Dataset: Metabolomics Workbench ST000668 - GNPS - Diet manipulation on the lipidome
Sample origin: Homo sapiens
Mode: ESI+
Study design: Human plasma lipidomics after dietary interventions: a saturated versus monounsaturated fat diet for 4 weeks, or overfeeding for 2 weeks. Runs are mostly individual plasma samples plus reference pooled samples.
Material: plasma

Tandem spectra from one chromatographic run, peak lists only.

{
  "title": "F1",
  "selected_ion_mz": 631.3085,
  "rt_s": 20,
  "msms": [[613.192,54],[605.243,244],[587.234,51],[561.219,130],[539.238,50],[477.206,238],[434.184,59],[433.180,750],[389.158,419],[371.148,67],[345.133,250],[327.123,76],[299.121,42],[261.118,120],[218.097,42],[217.094,1000],[199.085,46],[173.070,543],[155.060,455]]
}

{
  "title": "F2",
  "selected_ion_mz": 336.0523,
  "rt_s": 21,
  "msms": [[198.096,439],[181.021,103],[180.087,62],[177.043,695],[145.049,271],[132.075,1000],[128.145,52],[71.037,139]]
}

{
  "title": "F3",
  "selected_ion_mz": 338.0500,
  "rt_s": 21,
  "msms": [[302.027,41],[198.121,232],[198.099,431],[179.047,340],[179.040,203],[177.055,63],[177.041,459],[132.078,1000],[71.039,338]]
}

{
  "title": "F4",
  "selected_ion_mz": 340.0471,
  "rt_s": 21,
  "msms": [[323.170,200],[320.926,66],[261.140,120],[256.095,119],[217.114,245],[217.104,55],[198.093,365],[181.058,50],[181.037,50],[180.084,248],[179.038,396],[177.041,49],[173.078,390],[155.071,484],[132.077,1000]]
}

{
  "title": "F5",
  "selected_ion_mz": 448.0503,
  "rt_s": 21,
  "msms": [[444.155,473],[411.971,1000],[340.128,207],[338.129,103],[323.169,252],[323.161,454],[320.923,151],[305.163,49],[217.105,682],[198.097,812],[181.024,226],[176.062,112],[176.039,74],[173.080,443],[163.061,72],[156.077,70],[155.086,105],[155.069,392],[132.076,348]]
}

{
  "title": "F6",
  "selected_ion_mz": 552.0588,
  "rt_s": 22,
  "msms": [[468.248,734],[451.224,882],[448.124,195],[433.213,840],[411.961,826],[371.775,333],[327.974,209],[323.170,551],[305.156,161],[270.808,114],[269.998,189],[261.135,224],[245.958,597],[244.953,510],[235.117,318],[226.983,139],[220.071,137],[217.107,1000],[198.097,325],[198.085,162],[176.019,184],[173.094,182],[173.082,604],[164.027,118],[155.071,611],[149.991,212],[140.068,287],[136.937,135]]
}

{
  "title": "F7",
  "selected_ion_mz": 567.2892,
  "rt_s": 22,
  "msms": [[551.932,147],[469.912,203],[468.234,228],[451.217,345],[433.231,182],[433.205,282],[411.970,1000],[402.890,188],[390.701,198],[386.908,197],[340.190,161],[323.172,146],[284.972,169],[276.907,250],[268.997,174],[262.925,625],[260.924,177],[246.950,206],[244.953,327],[217.108,539],[208.019,144],[202.969,188],[198.097,494],[186.993,188],[176.065,182],[173.078,169],[162.056,159],[155.071,370]]
}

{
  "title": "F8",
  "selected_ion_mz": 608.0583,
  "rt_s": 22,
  "msms": [[567.345,353],[567.303,199],[567.262,353],[567.188,306],[566.887,644],[484.891,504],[468.242,237],[451.215,246],[433.203,291],[424.928,212],[411.965,1000],[402.890,408],[386.905,175],[323.166,301],[284.967,271],[278.899,262],[270.827,191],[268.998,508],[262.924,538],[260.925,629],[246.949,162],[244.951,462],[235.122,178],[217.107,576],[186.998,185],[173.079,161],[155.069,180],[114.891,195]]
}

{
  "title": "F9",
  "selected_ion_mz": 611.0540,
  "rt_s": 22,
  "msms": [[608.385,175],[608.277,1000],[608.173,186],[607.911,745],[567.289,180],[567.271,169],[567.227,203],[567.175,315],[566.889,145],[552.213,311],[525.923,347],[484.891,389],[433.206,285],[411.960,675],[402.886,278],[386.915,316],[372.246,164],[328.782,214],[323.163,215],[278.900,262],[268.994,271],[262.923,583],[260.927,495],[244.953,334],[217.106,185],[136.936,159],[114.895,192],[112.897,156]]
}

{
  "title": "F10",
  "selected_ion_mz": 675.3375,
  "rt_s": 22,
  "msms": [[611.366,308],[611.317,308],[610.858,235],[608.361,293],[608.276,1000],[607.919,220],[567.190,489],[566.907,283],[566.890,376],[454.764,266],[433.200,309],[424.932,281],[411.966,386],[386.912,257],[323.171,256],[294.877,313],[292.875,315],[284.973,351],[278.898,401],[276.898,387],[272.820,339],[270.824,303],[268.998,391],[262.926,206],[260.928,457],[244.951,373],[219.022,237],[136.939,293]]
}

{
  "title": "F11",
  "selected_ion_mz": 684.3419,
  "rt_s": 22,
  "msms": [[675.326,990],[674.981,384],[649.301,334],[611.224,365],[610.866,365],[608.278,1000],[607.908,445],[567.341,352],[566.891,483],[494.973,329],[494.779,464],[484.886,596],[468.925,355],[468.239,692],[448.975,348],[433.204,686],[411.960,523],[402.879,329],[389.178,388],[300.945,582],[294.870,330],[292.875,942],[284.972,518],[278.898,751],[276.900,632],[268.830,404],[262.926,327],[260.926,721]]
}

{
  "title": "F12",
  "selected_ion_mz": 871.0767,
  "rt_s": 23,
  "msms": [[706.713,330],[684.859,309],[684.332,459],[684.241,803],[675.332,905],[675.260,292],[674.988,307],[608.270,403],[566.887,379],[511.138,347],[484.888,373],[467.918,281],[460.886,391],[451.220,351],[443.919,339],[440.908,319],[433.202,290],[316.922,410],[300.945,455],[294.871,475],[292.877,1000],[284.971,588],[278.901,615],[276.899,356],[270.829,334],[260.927,366],[234.916,390],[218.942,341]]
}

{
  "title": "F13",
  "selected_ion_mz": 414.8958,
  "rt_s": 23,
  "msms": [[332.873,80],[316.901,835],[234.902,442],[218.930,564],[136.931,1000]]
}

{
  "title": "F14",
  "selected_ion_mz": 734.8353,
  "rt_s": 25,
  "msms": [[734.835,171],[718.862,118],[702.888,40],[687.260,1000],[652.830,48],[644.935,66],[636.858,46],[620.882,42],[570.835,53],[562.932,52],[554.857,159],[538.884,149],[496.897,45],[480.921,54],[472.856,81],[456.880,120],[440.906,59],[316.919,118],[300.944,83],[292.876,229],[276.901,85],[234.916,47],[218.942,66]]
}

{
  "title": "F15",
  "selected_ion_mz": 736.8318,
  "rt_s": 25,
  "msms": [[736.834,222],[735.317,163],[734.839,209],[718.864,141],[702.888,69],[687.261,1000],[644.923,85],[636.853,146],[578.897,68],[570.832,73],[562.929,75],[556.852,124],[554.857,271],[546.950,69],[538.885,169],[496.901,65],[480.925,108],[472.855,119],[458.877,64],[456.879,175],[440.905,64],[316.921,229],[300.945,141],[294.873,129],[292.875,388],[276.902,120],[234.916,78],[218.941,83]]
}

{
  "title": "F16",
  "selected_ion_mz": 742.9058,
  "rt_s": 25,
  "msms": [[742.907,1000],[736.837,154],[735.313,85],[734.840,144],[718.856,80],[687.259,722],[660.904,71],[644.929,250],[578.902,348],[562.927,697],[556.856,76],[554.855,127],[546.952,128],[538.880,63],[496.898,114],[480.923,552],[464.951,317],[456.881,98],[398.922,209],[382.948,126],[316.920,463],[300.945,606],[294.873,103],[292.875,200],[284.972,107],[234.917,88],[218.942,274],[136.940,116]]
}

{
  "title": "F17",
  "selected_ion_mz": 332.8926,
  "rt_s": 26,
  "msms": [[332.894,81],[284.970,121],[234.917,374],[202.968,233],[136.940,1000]]
}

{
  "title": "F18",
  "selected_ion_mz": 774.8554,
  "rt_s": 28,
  "msms": [[678.882,107],[676.882,245],[596.860,178],[594.878,100],[579.340,141],[578.899,709],[546.948,201],[536.832,189],[529.205,134],[498.905,121],[496.899,398],[482.924,137],[480.924,583],[464.953,314],[425.133,334],[414.894,195],[398.922,350],[382.946,145],[340.879,127],[332.887,85],[318.920,246],[316.921,1000],[300.945,545],[292.878,90],[284.967,107],[234.917,252],[218.942,417],[176.874,165]]
}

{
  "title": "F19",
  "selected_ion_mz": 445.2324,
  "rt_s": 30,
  "msms": [[445.234,395],[443.232,1000],[429.218,54],[415.201,444],[59.063,165]]
}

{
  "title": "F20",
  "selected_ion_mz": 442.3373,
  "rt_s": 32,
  "msms": [[442.332,150],[428.138,1000],[425.310,178],[369.008,44],[368.003,40],[175.131,58],[59.051,74]]
}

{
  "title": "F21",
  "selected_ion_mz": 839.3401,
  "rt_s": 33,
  "msms": [[839.337,191],[521.307,54],[453.165,1000],[425.135,400]]
}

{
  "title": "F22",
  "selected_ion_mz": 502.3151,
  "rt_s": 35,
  "msms": [[502.315,1000],[473.264,665],[460.268,274],[415.210,162],[88.113,710]]
}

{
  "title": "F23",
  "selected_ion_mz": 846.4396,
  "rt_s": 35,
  "msms": [[846.441,428],[432.237,593],[415.210,1000],[281.139,120],[135.081,45],[119.086,133]]
}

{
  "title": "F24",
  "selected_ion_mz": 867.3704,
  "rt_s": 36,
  "msms": [[867.368,409],[455.057,95],[454.880,145],[454.721,197],[454.555,263],[454.410,105],[454.378,110],[454.244,80],[454.081,56],[454.058,125],[453.166,1000],[451.723,52]]
}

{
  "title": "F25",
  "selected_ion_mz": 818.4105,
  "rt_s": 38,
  "msms": [[818.406,230],[616.461,709],[599.434,175],[579.347,629],[558.418,134],[541.392,55],[454.170,52],[453.165,58],[432.237,570],[415.210,1000],[404.206,147],[387.180,220],[281.138,57],[119.085,126]]
}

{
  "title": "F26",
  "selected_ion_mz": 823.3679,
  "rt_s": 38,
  "msms": [[823.365,153],[818.407,221],[616.461,317],[599.436,90],[579.348,244],[558.420,43],[454.169,48],[453.165,90],[437.191,695],[432.236,462],[415.210,1000],[409.161,112],[404.205,148],[387.178,191],[281.136,49]]
}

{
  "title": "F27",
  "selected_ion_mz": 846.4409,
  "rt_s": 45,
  "msms": [[846.442,222],[473.265,45],[432.238,493],[415.211,1000],[281.139,75],[119.086,99]]
}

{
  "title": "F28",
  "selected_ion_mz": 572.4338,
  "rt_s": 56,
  "msms": [[572.435,1000],[555.407,209],[415.250,32],[415.210,146],[398.202,13],[281.138,16],[273.241,13],[229.215,11],[221.137,10],[177.111,29],[133.085,40]]
}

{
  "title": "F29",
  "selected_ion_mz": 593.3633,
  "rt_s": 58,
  "msms": [[593.364,952],[549.338,1000],[442.257,249],[397.201,57]]
}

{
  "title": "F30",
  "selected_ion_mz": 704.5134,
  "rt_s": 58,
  "msms": [[704.513,1000],[687.489,100],[593.365,957],[549.338,378],[442.257,81],[133.085,49]]
}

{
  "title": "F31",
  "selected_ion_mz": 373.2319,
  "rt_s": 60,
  "msms": [[373.234,1000],[338.188,16],[331.225,369],[331.043,29],[314.255,19],[314.151,22],[314.141,19],[313.211,20],[271.206,192],[256.181,31],[253.197,60],[243.210,22],[215.143,50],[211.150,26],[209.077,15],[206.090,30],[197.134,23],[187.144,21],[173.132,15],[159.116,27],[159.077,16],[155.086,20],[150.025,25],[149.023,47],[147.117,17]]
}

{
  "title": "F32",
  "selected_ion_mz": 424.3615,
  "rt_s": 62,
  "msms": [[424.359,503],[407.341,61],[407.151,100],[389.307,50],[379.306,120],[371.294,40],[371.275,76],[371.217,1000],[351.093,134],[315.135,189],[268.261,96],[239.147,45],[185.131,101],[175.015,80],[133.084,50]]
}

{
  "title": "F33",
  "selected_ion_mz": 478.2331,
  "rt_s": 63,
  "msms": [[478.234,68],[440.356,1000],[433.172,41],[423.330,919],[371.216,40],[283.174,141],[177.111,40],[119.085,50]]
}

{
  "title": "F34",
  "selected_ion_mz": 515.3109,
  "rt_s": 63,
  "msms": [[515.313,972],[478.345,55],[478.235,174],[461.224,61],[440.357,1000],[433.176,136],[424.359,52],[423.330,960],[283.175,129],[59.062,237]]
}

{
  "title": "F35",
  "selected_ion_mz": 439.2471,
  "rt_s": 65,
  "msms": [[401.286,900],[396.329,419],[379.303,1000],[335.282,43],[333.242,56],[321.238,145],[239.149,187],[230.248,104],[133.063,46],[119.085,96]]
}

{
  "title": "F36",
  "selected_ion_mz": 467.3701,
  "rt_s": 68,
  "msms": [[414.234,46],[397.199,1000],[357.261,60],[335.277,74],[263.126,356],[207.099,203],[199.113,50],[171.116,41],[135.080,74],[133.064,91]]
}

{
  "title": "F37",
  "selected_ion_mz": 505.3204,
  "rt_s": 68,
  "msms": [[505.324,170],[414.242,84],[397.199,1000],[380.303,42],[357.257,71],[335.274,103],[263.127,382],[207.101,142]]
}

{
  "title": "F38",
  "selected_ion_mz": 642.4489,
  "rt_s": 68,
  "msms": [[642.443,313],[625.383,43],[620.433,744],[620.344,81],[603.409,83],[509.401,92],[505.337,82],[505.312,157],[397.198,1000],[380.308,64],[335.273,72],[277.212,43],[263.125,230],[207.101,82],[177.111,60],[175.098,57]]
}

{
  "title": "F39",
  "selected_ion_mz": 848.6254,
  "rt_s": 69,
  "msms": [[848.623,841],[642.439,748],[642.370,100],[625.410,59],[620.437,647],[620.346,67],[603.411,160],[509.419,55],[509.397,80],[505.312,299],[491.282,58],[465.363,62],[414.240,54],[397.199,1000],[357.263,69],[335.277,53],[277.215,68],[274.271,70],[263.126,255],[207.100,89],[177.110,42],[175.130,106]]
}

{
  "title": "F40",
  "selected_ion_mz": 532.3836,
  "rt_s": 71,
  "msms": [[532.387,225],[518.323,439],[515.354,47],[494.322,1000],[476.310,87],[456.283,46],[419.179,40],[397.200,99],[184.073,365]]
}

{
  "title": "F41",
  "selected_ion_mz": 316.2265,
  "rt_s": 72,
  "msms": [[316.224,1000],[299.259,495],[281.249,369],[245.226,103],[173.118,43],[147.116,80],[139.105,104],[133.100,25],[123.114,73],[121.102,48],[97.101,65],[83.087,30],[81.068,59],[59.062,51],[57.078,66]]
}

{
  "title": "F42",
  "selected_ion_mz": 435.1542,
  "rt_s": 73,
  "msms": [[435.157,1000],[417.367,21],[391.359,22],[391.300,81],[391.245,55],[391.186,135],[391.155,27],[356.295,34],[331.043,20],[318.299,337],[318.235,51],[316.312,18],[316.225,426],[316.166,32],[303.227,18],[299.262,121],[281.248,39],[263.235,48],[256.260,95],[253.187,34],[245.222,32],[243.208,23],[235.244,20],[209.077,60],[200.141,37],[191.073,32],[167.031,58],[149.023,446]]
}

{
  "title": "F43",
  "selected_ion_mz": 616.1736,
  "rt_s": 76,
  "msms": [[616.173,368],[586.448,533],[569.425,68],[568.334,1000],[550.327,55],[544.338,147],[415.251,94]]
}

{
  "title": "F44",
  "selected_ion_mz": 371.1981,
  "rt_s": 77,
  "msms": [[371.198,1000],[342.235,134],[325.263,56],[249.207,49],[249.109,131],[215.080,68],[165.033,40],[159.019,505],[147.118,94],[147.077,25],[133.065,388],[83.050,57],[71.051,26],[59.061,62],[57.072,125],[55.055,23]]
}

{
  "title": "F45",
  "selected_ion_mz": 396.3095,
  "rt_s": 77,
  "msms": [[396.310,275],[379.302,43],[371.279,86],[371.196,1000],[342.267,41],[342.238,131],[239.154,81],[215.081,173],[159.020,404],[133.083,73],[133.064,217]]
}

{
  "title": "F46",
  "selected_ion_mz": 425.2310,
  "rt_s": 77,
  "msms": [[396.345,66],[396.313,244],[379.302,52],[371.279,50],[371.196,1000],[342.242,56],[291.156,57],[239.152,72],[231.099,91],[215.081,150],[165.028,86],[159.019,302],[133.064,396]]
}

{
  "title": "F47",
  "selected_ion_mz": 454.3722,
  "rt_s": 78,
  "msms": [[454.367,217],[437.353,44],[425.345,385],[425.129,58],[396.317,231],[396.272,108],[379.310,82],[371.276,188],[371.197,1000],[342.245,204],[315.228,62],[291.241,48],[283.174,117],[275.142,41],[249.116,78],[234.141,43],[219.079,42],[215.082,141],[159.018,233],[135.112,49],[133.083,89],[133.065,299]]
}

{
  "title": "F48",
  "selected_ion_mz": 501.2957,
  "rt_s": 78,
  "msms": [[501.294,371],[481.194,398],[465.223,646],[454.372,143],[454.174,56],[437.344,95],[425.337,156],[405.169,213],[396.332,56],[396.307,113],[371.234,53],[371.194,473],[283.176,112],[275.141,50],[239.140,76],[133.063,49],[59.063,1000]]
}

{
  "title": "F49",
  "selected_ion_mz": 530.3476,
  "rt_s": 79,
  "msms": [[526.350,126],[526.291,250],[522.343,1000],[516.306,82],[504.331,80],[501.293,68],[481.193,65],[467.272,60],[465.223,96],[385.273,87],[371.195,43],[186.076,49],[185.075,77],[184.071,139]]
}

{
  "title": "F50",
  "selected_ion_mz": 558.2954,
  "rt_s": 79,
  "msms": [[558.291,1000],[530.339,29],[526.343,56],[526.288,152],[522.342,602],[516.313,53],[508.285,31],[504.329,33],[501.289,41],[499.217,169],[465.224,38],[385.270,51],[299.257,26],[184.072,46],[104.107,46]]
}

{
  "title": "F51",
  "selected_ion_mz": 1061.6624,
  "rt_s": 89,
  "msms": [[1061.652,641],[776.572,1000],[591.356,93],[542.320,131]]
}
